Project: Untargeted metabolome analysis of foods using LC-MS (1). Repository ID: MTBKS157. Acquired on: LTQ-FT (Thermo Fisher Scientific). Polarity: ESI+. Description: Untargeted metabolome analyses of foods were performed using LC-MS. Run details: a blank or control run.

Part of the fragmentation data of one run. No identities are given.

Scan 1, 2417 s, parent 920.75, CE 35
n;m/z;Rel. Int. [%]
1;530.05;40
2;631.03;29
3;854.36;100
4;865.97;94

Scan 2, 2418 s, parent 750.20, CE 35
n;m/z;Rel. Int. [%]
1;653.61;25
2;731.84;100

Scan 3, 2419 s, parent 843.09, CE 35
n;m/z;Rel. Int. [%]
1;256.16;100
2;271.20;72
3;683.91;55
4;705.22;25

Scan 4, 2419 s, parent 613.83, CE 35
n;m/z;Rel. Int. [%]
1;544.10;54
2;577.07;100

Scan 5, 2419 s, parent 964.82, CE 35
n;m/z;Rel. Int. [%]
1;507.51;47
2;806.51;100

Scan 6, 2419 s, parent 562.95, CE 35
n;m/z;Rel. Int. [%]
1;527.71;100

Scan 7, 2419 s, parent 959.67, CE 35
n;m/z;Rel. Int. [%]
1;304.52;62
2;370.63;9
3;515.89;21
4;554.43;23
5;628.18;25
6;744.62;42
7;861.57;29
8;923.30;32
9;941.00;14
10;947.71;100

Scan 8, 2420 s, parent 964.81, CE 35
n;m/z;Rel. Int. [%]
1;531.77;100
2;929.68;37

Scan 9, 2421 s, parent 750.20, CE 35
n;m/z;Rel. Int. [%]
1;258.50;41
2;318.55;47
3;688.34;100
4;731.93;29
5;732.88;29

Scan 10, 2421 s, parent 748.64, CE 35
n;m/z;Rel. Int. [%]
1;447.28;18
2;559.15;31
3;637.57;29
4;666.70;45
5;738.95;100
6;748.64;28

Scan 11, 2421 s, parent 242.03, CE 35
n;m/z;Rel. Int. [%]
1;121.16;14
2;125.06;16
3;169.95;9
4;177.53;23
5;200.87;100
6;210.04;16
7;214.10;8
8;218.45;7
9;221.62;13
10;223.97;4
11;225.01;3
12;233.06;7

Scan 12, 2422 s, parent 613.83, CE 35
n;m/z;Rel. Int. [%]
1;292.01;84
2;525.89;61
3;533.82;80
4;569.49;75
5;595.60;100
